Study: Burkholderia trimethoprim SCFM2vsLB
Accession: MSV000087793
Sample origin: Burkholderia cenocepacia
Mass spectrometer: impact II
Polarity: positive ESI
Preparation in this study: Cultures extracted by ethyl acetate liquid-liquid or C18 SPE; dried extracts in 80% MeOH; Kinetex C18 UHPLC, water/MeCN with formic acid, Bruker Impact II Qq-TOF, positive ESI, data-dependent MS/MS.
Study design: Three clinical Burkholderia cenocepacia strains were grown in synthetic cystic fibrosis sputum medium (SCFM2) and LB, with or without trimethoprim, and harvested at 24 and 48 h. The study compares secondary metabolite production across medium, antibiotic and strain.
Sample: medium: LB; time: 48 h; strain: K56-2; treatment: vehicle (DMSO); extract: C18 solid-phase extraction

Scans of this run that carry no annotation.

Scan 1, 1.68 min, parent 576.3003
Major (over 30%): m/z 217.1191 314.1708 576.2988
Moderate (5 to 30%): m/z 70.0651 110.0711 120.0807 155.0921 226.1186 235.1187 245.1274 259.1352 266.1252 331.1607 363.1762 428.2147
Minor (up to 5%): m/z 211.1427

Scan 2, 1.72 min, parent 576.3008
Major (over 30%): m/z 217.1186 314.1714 576.3005
Moderate (5 to 30%): m/z 70.0650 110.0712 120.0806 155.0924 183.1490 235.1191 259.1343 266.1249 331.1622 363.1776 428.2137
Minor (up to 5%): m/z 126.0550 211.1440 226.1178 245.1286

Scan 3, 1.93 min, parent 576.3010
Major (over 30%): m/z 217.1184 314.1703 576.2993
Moderate (5 to 30%): m/z 70.0650 110.0710 120.0804 155.0923 183.1494 226.1187 235.1186 249.0982 259.1347 266.1240 302.1507 331.1620 363.1767 428.2137 500.2354

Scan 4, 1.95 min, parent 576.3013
Major (over 30%): m/z 217.1177 314.1699 576.2981
Moderate (5 to 30%): m/z 70.0646 110.0705 120.0800 155.0920 183.1484 195.1114 226.1178 235.1181 249.0972 259.1342 266.1235 302.1490 331.1601 363.1759 428.2116

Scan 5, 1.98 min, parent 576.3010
Major (over 30%): m/z 217.1182 314.1706 576.2997
Moderate (5 to 30%): m/z 70.0648 110.0709 155.0925 183.1488 235.1184 259.1348 266.1247 302.1498 331.1601 363.1767 428.2131
Minor (up to 5%): m/z 226.1180 245.1273 249.0976 500.2355

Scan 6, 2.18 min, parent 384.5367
Major (over 30%): m/z 70.0648 110.0711 266.1242
Moderate (5 to 30%): m/z 84.0442 127.0866 155.0914 183.1496 207.1233 217.1178 229.1546 249.0983 286.1738
Minor (up to 5%): m/z 209.0935

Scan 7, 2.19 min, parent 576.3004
Major (over 30%): m/z 217.1185 314.1701 576.2983
Moderate (5 to 30%): m/z 70.0645 110.0708 155.0922 226.1180 235.1185 245.1287 266.1238 331.1617 363.1772 428.2128
Minor (up to 5%): m/z 207.1232 211.1433 251.1497 259.1345 391.1713

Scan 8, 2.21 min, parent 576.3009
Major (over 30%): m/z 217.1185 314.1702 576.2986
Moderate (5 to 30%): m/z 70.0646 110.0705 120.0804 155.0918 183.1489 226.1170 235.1186 245.1276 259.1344 266.1249 331.1605 363.1778 428.2129
Minor (up to 5%): m/z 211.1454

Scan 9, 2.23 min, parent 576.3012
Major (over 30%): m/z 217.1186 314.1707 576.2994
Moderate (5 to 30%): m/z 70.0647 110.0712 120.0808 155.0916 183.1485 211.1436 226.1187 235.1193 245.1281 266.1239 331.1612 363.1783 428.2137
Minor (up to 5%): m/z 251.1510 323.1687

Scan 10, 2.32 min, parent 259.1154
Major (over 30%): m/z 259.1153
Moderate (5 to 30%): m/z 70.0650 120.0803
Minor (up to 5%): m/z 107.0489

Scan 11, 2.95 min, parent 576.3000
Major (over 30%): m/z 217.1200 314.1715 576.3002
Moderate (5 to 30%): m/z 70.0652 110.0714 120.0807 155.0929 183.1496 211.1445 223.1563 235.1195 245.1287 251.1506 266.1253 315.1739 331.1628 363.1786 428.2149

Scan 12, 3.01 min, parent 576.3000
Major (over 30%): m/z 217.1210 576.3005
Moderate (5 to 30%): m/z 70.0650 110.0710 120.0805 183.1491 211.1439 223.1559 226.1179 235.1187 245.1292 251.1498 266.1246 314.1718 315.1747 331.1627 363.1786 428.2154

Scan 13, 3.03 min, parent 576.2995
Major (over 30%): m/z 217.1197 314.1716 576.3015
Moderate (5 to 30%): m/z 70.0651 110.0713 120.0808 155.0927 183.1497 211.1446 223.1561 235.1193 245.1301 251.1508 266.1251 331.1627 363.1780 428.2157
Minor (up to 5%): m/z 259.1346

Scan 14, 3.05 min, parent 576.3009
Major (over 30%): m/z 217.1202 314.1708 576.2995
Moderate (5 to 30%): m/z 70.0650 110.0711 120.0806 155.0922 183.1494 211.1439 223.1552 226.1188 235.1185 245.1289 251.1512 266.1252 331.1620 363.1780 428.2138

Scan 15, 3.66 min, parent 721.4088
Major (over 30%): m/z 721.4084
Moderate (5 to 30%): m/z 86.0597 98.0599 131.0812 231.1811 318.2131 449.2354
Minor (up to 5%): m/z 182.1283 191.0671 200.1386 213.1706 219.0609 244.1293 255.1689 273.1808 360.1939

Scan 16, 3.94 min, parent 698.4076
Major (over 30%): m/z 183.1485 211.1437 217.1178 312.1912 318.1651 482.2973 698.4078
Moderate (5 to 30%): m/z 70.0646 143.1176 171.1126 199.1078 215.1387 268.1653 294.1813 300.1554 528.3027
Minor (up to 5%): m/z 365.2192 383.2289

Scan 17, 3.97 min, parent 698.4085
Major (over 30%): m/z 70.0648 183.1491 211.1439 217.1181 312.1915 482.2965 698.4069
Moderate (5 to 30%): m/z 143.1178 171.1121 268.1656 294.1810 318.1663 365.2193 383.2298 528.3018
Minor (up to 5%): m/z 86.0964 229.1542

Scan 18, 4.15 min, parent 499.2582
Major (over 30%): m/z 70.0649 217.1181 314.1708
Moderate (5 to 30%): m/z 110.0710 155.0916 183.1488 191.0821 245.1274 266.1237 346.1509 363.1780 377.1929 391.2035 474.2083 490.2536 499.2589
Minor (up to 5%): m/z 120.0809 199.1080

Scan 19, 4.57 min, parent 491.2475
Major (over 30%): m/z 245.1280
Moderate (5 to 30%): m/z 70.0647 120.0803 199.1074 217.1333 229.1540 491.2468
Minor (up to 5%): m/z 86.0960 98.0600 104.0528 116.0701 136.0756 154.0734 183.1122 227.1024 344.1808 369.2050 376.1689

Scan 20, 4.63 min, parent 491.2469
Major (over 30%): m/z 70.0647 120.0803 245.1280 491.2472
Moderate (5 to 30%): m/z 104.0524 199.1072 217.1332 227.1026 229.1179 344.1815 369.2052
Minor (up to 5%): m/z 98.0598 116.0702 136.0754 154.0732 183.1127 374.1705 376.1687

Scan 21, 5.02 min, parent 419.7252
Major (over 30%): m/z 70.0645 230.1130
Moderate (5 to 30%): m/z 155.0809 183.1488 213.0864 217.1334 245.1280 337.2226 365.2178
Minor (up to 5%): m/z 86.0962 120.0801 127.0860 133.0600 224.1397 240.1701 252.1335 302.1490 399.2024

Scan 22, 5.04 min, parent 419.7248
Major (over 30%): m/z 70.0646 230.1126
Moderate (5 to 30%): m/z 155.0808 183.1487 213.0864 217.1330 231.1157 245.1277 337.2224 365.2173
Minor (up to 5%): m/z 86.0961 120.0803 127.0860 133.0602 138.1272 240.1703 252.1339 399.2021

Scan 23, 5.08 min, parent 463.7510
Major (over 30%): m/z 70.0646 245.1128
Moderate (5 to 30%): m/z 84.0438 120.0801 169.1333 197.1276 217.1328 342.1802
Minor (up to 5%): m/z 101.0704 148.0593 227.1020 317.1462 355.1608 373.1707 455.2645

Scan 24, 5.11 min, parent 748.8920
Major (over 30%): m/z 344.1809 365.2174 659.3390
Moderate (5 to 30%): m/z 120.0801 155.0804 169.0967 227.1025 229.1542 245.1286 251.1498 263.1389 286.1755 326.1707 337.2225 491.2483 530.2965 594.3239 746.4545

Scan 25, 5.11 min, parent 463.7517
Major (over 30%): m/z 70.0645 245.1131
Moderate (5 to 30%): m/z 84.0437 120.0802 169.1326 197.1282 217.1329 342.1802
Minor (up to 5%): m/z 126.0544 148.0604 227.1018 358.2103 455.2646

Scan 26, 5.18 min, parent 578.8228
Major (over 30%): m/z 155.0810 229.1539 530.2962
Moderate (5 to 30%): m/z 70.0644 127.0859 217.1333 245.1279 286.1761 383.2282
Minor (up to 5%): m/z 110.0710 183.1486 252.1329 302.1494

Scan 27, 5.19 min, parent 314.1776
Major (over 30%): m/z 70.0646
Moderate (5 to 30%): m/z 120.0802 155.0809 217.1333 229.1544 245.1274

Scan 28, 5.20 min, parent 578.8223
Major (over 30%): m/z 229.1541 530.2964
Moderate (5 to 30%): m/z 70.0645 127.0860 155.0808 217.1331 245.1275 286.1755 302.1497 383.2286
Minor (up to 5%): m/z 72.0798 183.1483 197.1278 252.1347 270.1442 337.2240 399.2038

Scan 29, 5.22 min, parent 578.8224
Major (over 30%): m/z 229.1541 530.2967
Moderate (5 to 30%): m/z 70.0645 120.0805 127.0862 155.0810 217.1333 245.1282 286.1757 383.2281
Minor (up to 5%): m/z 183.1485 252.1331 270.1451 284.1385 302.1494 337.2227 376.2231 399.2029

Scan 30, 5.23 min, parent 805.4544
Major (over 30%): m/z 229.1542 530.2971
Moderate (5 to 30%): m/z 155.0813 302.1495 376.2220
Minor (up to 5%): m/z 70.0647 200.1383 274.1543 308.1970 325.1857 399.2017 409.2449 638.3509

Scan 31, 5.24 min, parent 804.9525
Major (over 30%): m/z 229.1542 530.2967
Moderate (5 to 30%): m/z 155.0809 230.1575 302.1498 376.2229
Minor (up to 5%): m/z 70.0648 200.1382 215.1393 274.1546 284.1398 308.1964 325.1885 399.2029 409.2424 537.3021 638.3508

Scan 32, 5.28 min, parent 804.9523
Major (over 30%): m/z 229.1540 530.2965
Moderate (5 to 30%): m/z 155.0808 302.1495 376.2224
Minor (up to 5%): m/z 70.0645 200.1391 215.1388 245.1282 274.1551 308.1964 325.1866 399.2021 409.2428 537.3016 620.3395 638.3527

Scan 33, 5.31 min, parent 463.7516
Major (over 30%): m/z 70.0645 245.1131
Moderate (5 to 30%): m/z 84.0438 120.0802 169.1329 197.1283 217.1332 342.1815
Minor (up to 5%): m/z 101.0704 110.0706 126.0544 148.0599 209.0915 227.1025 294.1806 358.2122 455.2642 463.7517

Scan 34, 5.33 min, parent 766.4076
Major (over 30%): m/z 229.1540 530.2968
Moderate (5 to 30%): m/z 155.0808 230.1576 244.1285 275.1862 302.1496 337.2232 362.2175 365.2177 376.2227 493.2397 594.3230
Minor (up to 5%): m/z 70.0645 159.0908 252.1327 261.1212 399.2017

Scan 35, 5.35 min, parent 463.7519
Major (over 30%): m/z 245.1129
Moderate (5 to 30%): m/z 70.0646 84.0440 120.0802 169.1335 197.1281 217.1333 342.1815
Minor (up to 5%): m/z 101.0704 110.0710 126.0544 148.0598 227.1019 373.1708 427.2704 441.2496 455.2636 463.7511

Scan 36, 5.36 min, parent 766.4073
Major (over 30%): m/z 229.1538 530.2964
Moderate (5 to 30%): m/z 155.0808 230.1575 275.1860 302.1502 337.2240 365.2178 376.2227 594.3245
Minor (up to 5%): m/z 70.0645 183.1495 244.1287 261.1231 399.2025 440.2487 493.2451

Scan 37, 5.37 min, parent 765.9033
Major (over 30%): m/z 229.1541 530.2968
Moderate (5 to 30%): m/z 155.0810 230.1574 302.1496 337.2233 365.2176 376.2236 594.3234
Minor (up to 5%): m/z 70.0648 127.0858 183.1483 245.1279 261.1225 274.1539 399.2027

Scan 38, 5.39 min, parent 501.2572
Major (over 30%): m/z 70.0645 230.1130
Moderate (5 to 30%): m/z 120.0803 155.0809 183.1490 213.0864
Minor (up to 5%): m/z 86.0968 233.1270 245.1285 261.1230 337.2236 501.2570

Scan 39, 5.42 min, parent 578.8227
Major (over 30%): m/z 155.0810 229.1542 530.2967
Moderate (5 to 30%): m/z 70.0646 127.0861 217.1328 245.1280 286.1763 383.2284
Minor (up to 5%): m/z 183.1487 211.1449 252.1332 302.1506

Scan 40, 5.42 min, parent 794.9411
Major (over 30%): m/z 229.1542 530.2969
Moderate (5 to 30%): m/z 155.0812 302.1498 376.2230
Minor (up to 5%): m/z 70.0646 274.1544 284.1389 399.2019

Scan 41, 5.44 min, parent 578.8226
Major (over 30%): m/z 229.1539 530.2961
Moderate (5 to 30%): m/z 70.0646 155.0809 217.1325 245.1284 286.1755 383.2279
Minor (up to 5%): m/z 110.0706 183.1483 302.1486

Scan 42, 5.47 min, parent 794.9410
Major (over 30%): m/z 229.1541 530.2965
Moderate (5 to 30%): m/z 155.0809 230.1572 302.1492 376.2226
Minor (up to 5%): m/z 274.1544 284.1382 399.2027

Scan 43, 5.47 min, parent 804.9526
Major (over 30%): m/z 229.1540 530.2968
Moderate (5 to 30%): m/z 155.0811 230.1572 302.1491 376.2226
Minor (up to 5%): m/z 70.0641 200.1391 215.1389 274.1564 308.1959 326.2047 399.2022 427.2545 638.3531

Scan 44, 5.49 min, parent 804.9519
Major (over 30%): m/z 229.1541 530.2960
Moderate (5 to 30%): m/z 155.0811 302.1498 376.2230
Minor (up to 5%): m/z 70.0645 274.1552 308.1965 399.2042 427.2559 638.3513

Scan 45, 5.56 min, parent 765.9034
Major (over 30%): m/z 229.1540 530.2963
Moderate (5 to 30%): m/z 155.0812 230.1570 302.1491 337.2239 365.2177 376.2225 594.3244
Minor (up to 5%): m/z 70.0646 127.0860 183.1477 217.1324 233.1271 245.1283 274.1556 399.2026 744.4078

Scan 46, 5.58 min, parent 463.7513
Major (over 30%): m/z 245.1127
Moderate (5 to 30%): m/z 70.0646 84.0438 120.0801 169.1328 197.1278 217.1328 246.1162 342.1811
Minor (up to 5%): m/z 72.0802 86.0960 101.0704 126.0546 195.1121 209.0915 227.1019 455.2631 463.7518

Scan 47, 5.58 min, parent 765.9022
Major (over 30%): m/z 229.1538 530.2965
Moderate (5 to 30%): m/z 70.0644 127.0863 155.0809 230.1575 302.1490 337.2220 365.2178 376.2206 594.3234
Minor (up to 5%): m/z 183.1479 245.1284 261.1234 399.2020

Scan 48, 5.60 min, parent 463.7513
Major (over 30%): m/z 245.1128
Moderate (5 to 30%): m/z 70.0646 84.0439 120.0803 169.1330 197.1280 217.1329 246.1160 342.1808
Minor (up to 5%): m/z 72.0802 86.0958 101.0706 126.0543 195.1121 227.1019 427.2703 455.2639 463.7520

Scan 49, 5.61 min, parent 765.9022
Major (over 30%): m/z 229.1541 530.2970
Moderate (5 to 30%): m/z 70.0643 155.0812 230.1572 244.1283 302.1500 337.2228 365.2173 376.2238 594.3245
Minor (up to 5%): m/z 183.1480 245.1284 261.1225 399.2031

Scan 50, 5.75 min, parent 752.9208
Major (over 30%): m/z 215.1377 229.1541 340.1606 360.1912 653.3599
Moderate (5 to 30%): m/z 70.0646 173.1281 263.1383 296.1962 316.1844 425.2511 453.2435 530.2958 540.2781 638.3505
Minor (up to 5%): m/z 115.0873

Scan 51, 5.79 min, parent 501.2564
Major (over 30%): m/z 230.1126
Moderate (5 to 30%): m/z 70.0645 136.0748 155.0808 183.1484 213.0865 231.1154
Minor (up to 5%): m/z 120.0802 204.1375 217.1332 233.1276 240.1700 245.1276 252.1337 261.1226 301.1911 337.2230 501.2576

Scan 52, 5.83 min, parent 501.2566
Major (over 30%): m/z 230.1127
Moderate (5 to 30%): m/z 70.0645 136.0751 155.0808 183.1484 213.0860 231.1158 233.1275 261.1231
Minor (up to 5%): m/z 120.0799 133.0602 217.1328 240.1703 245.1281 252.1332 301.1909 337.2227 501.2579

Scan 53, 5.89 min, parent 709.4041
Major (over 30%): m/z 215.1379 709.4028
Moderate (5 to 30%): m/z 70.0647 230.1126 316.1856 453.2440 566.3273
Minor (up to 5%): m/z 101.0703 340.1595

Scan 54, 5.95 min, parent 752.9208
Major (over 30%): m/z 215.1384 340.1608 653.3596 752.9200
Moderate (5 to 30%): m/z 70.0646 173.1275 226.1177 230.1130 316.1860 357.1875 360.1916 409.2429 425.2499 453.2447 537.3028 545.2921 638.3498
Minor (up to 5%): m/z 308.1966

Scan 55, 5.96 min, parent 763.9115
Major (over 30%): m/z 215.1382 763.9117
Moderate (5 to 30%): m/z 70.0645 173.1273 201.1219 226.1176 261.1236 340.1609 453.2461 663.8513
Minor (up to 5%): m/z 233.1282

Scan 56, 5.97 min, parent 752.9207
Major (over 30%): m/z 215.1382 340.1608 653.3604 752.9202
Moderate (5 to 30%): m/z 70.0646 226.1178 230.1122 316.1863 360.1912 409.2442 425.2495 453.2447 537.3035 540.2776 545.2925 638.3490
Minor (up to 5%): m/z 357.1873 635.3516

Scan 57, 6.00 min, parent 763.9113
Major (over 30%): m/z 215.1383 763.9115
Moderate (5 to 30%): m/z 70.0644 173.1280 226.1179 229.1537 316.1870 340.1610 393.7482 453.2442 663.8541
Minor (up to 5%): m/z 233.1281 425.2498 752.9186

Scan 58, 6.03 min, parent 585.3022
Major (over 30%): m/z 230.1129
Moderate (5 to 30%): m/z 70.0647 136.0747 155.0807 183.1486 213.0861 245.1292 337.2235 576.2808 585.3031
Minor (up to 5%): m/z 261.1237

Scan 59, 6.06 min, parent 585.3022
Major (over 30%): m/z 230.1129
Moderate (5 to 30%): m/z 70.0647 136.0753 155.0812 183.1486 213.0866 245.1269 337.2226 585.3015
Minor (up to 5%): m/z 86.0963

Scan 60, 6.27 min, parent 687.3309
Major (over 30%): m/z 229.1537 687.3316
Moderate (5 to 30%): m/z 70.0643 167.0808 183.1488 212.1024 217.0809 288.1178 309.1447 440.2496 534.2172
Minor (up to 5%): m/z 189.0860 343.1960 619.2709 678.8189

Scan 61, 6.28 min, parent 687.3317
Major (over 30%): m/z 229.1538 440.2501 687.3316
Moderate (5 to 30%): m/z 70.0644 167.0806 212.1023 217.0812 288.1188 534.2187 619.2708 678.8217
Minor (up to 5%): m/z 120.0798 184.1071 189.0867 309.1451 314.1470 343.1979 553.3342

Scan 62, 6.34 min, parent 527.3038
Major (over 30%): m/z 70.0645 171.0903 181.0966 215.1383 227.1535 229.1535 284.1756 312.1697 395.2284 525.2798
Moderate (5 to 30%): m/z 120.0800 144.0802 158.0828 413.2169

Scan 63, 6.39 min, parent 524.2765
Major (over 30%): m/z 70.0646 524.2761
Moderate (5 to 30%): m/z 169.1327 183.1478 197.1277 215.1382 227.1534 229.1535 312.1691 395.2271 474.7419
Minor (up to 5%): m/z 98.0597 120.0800 245.1291

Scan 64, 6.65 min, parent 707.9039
Major (over 30%): m/z 707.9012
Moderate (5 to 30%): m/z 72.0802 86.0957 116.0697 186.1225 201.0857 218.1128 229.1536 242.1495 250.1168 326.1692 428.2106 460.2546

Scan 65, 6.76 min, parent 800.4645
Major (over 30%): m/z 229.1544 249.0971 362.1817 800.4631
Moderate (5 to 30%): m/z 70.0648 110.0701 183.1485 211.1433 244.1285 334.1866 376.1955 459.2342 475.2661
Minor (up to 5%): m/z 279.1440

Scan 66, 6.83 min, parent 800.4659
Major (over 30%): m/z 229.1533 249.0970 362.1817 800.4645
Moderate (5 to 30%): m/z 70.0643 110.0705 183.1483 211.1438 221.1018 244.1288 447.2698 475.2657
Minor (up to 5%): m/z 155.0807 251.1474

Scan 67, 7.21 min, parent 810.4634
Major (over 30%): m/z 360.1908
Moderate (5 to 30%): m/z 263.1385
Minor (up to 5%): m/z 70.0651 200.1382 229.1526 301.2478 459.2601

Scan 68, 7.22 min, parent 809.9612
Major (over 30%): m/z 360.1911
Moderate (5 to 30%): m/z 263.1383
Minor (up to 5%): m/z 70.0643 126.0549 200.1393 228.1336 301.2488 459.2605

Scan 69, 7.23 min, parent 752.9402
Major (over 30%): m/z 360.1909
Moderate (5 to 30%): m/z 70.0644 263.1379 752.9399
Minor (up to 5%): m/z 183.1475 211.1424 229.1536

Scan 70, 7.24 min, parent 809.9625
Major (over 30%): m/z 360.1910
Moderate (5 to 30%): m/z 263.1379
Minor (up to 5%): m/z 70.0644 200.1388 308.1966 459.2592 638.3516

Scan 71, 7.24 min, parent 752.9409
Major (over 30%): m/z 360.1903
Moderate (5 to 30%): m/z 70.0646 263.1381
Minor (up to 5%): m/z 86.0954 183.1476 211.1440 229.1543 459.2589

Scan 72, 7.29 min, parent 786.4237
Major (over 30%): m/z 786.4235
Moderate (5 to 30%): m/z 70.0644 169.1324 197.1278 212.1017 230.1127 296.1956 395.2652 783.9432
Minor (up to 5%): m/z 473.2764

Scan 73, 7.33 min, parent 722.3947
Major (over 30%): m/z 722.3940
Moderate (5 to 30%): m/z 72.0800 171.1119 199.1075 229.1534 296.1977 298.1752 344.1808 397.2447 496.3126
Minor (up to 5%): m/z 227.1011 369.2481

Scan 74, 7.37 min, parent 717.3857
Major (over 30%): m/z 245.1127
Moderate (5 to 30%): m/z 70.0644 169.1324 229.1536 310.1397 342.1803 381.2133 409.2068 455.2641 508.2773 583.3232 607.3444 717.3856
Minor (up to 5%): m/z 120.0807
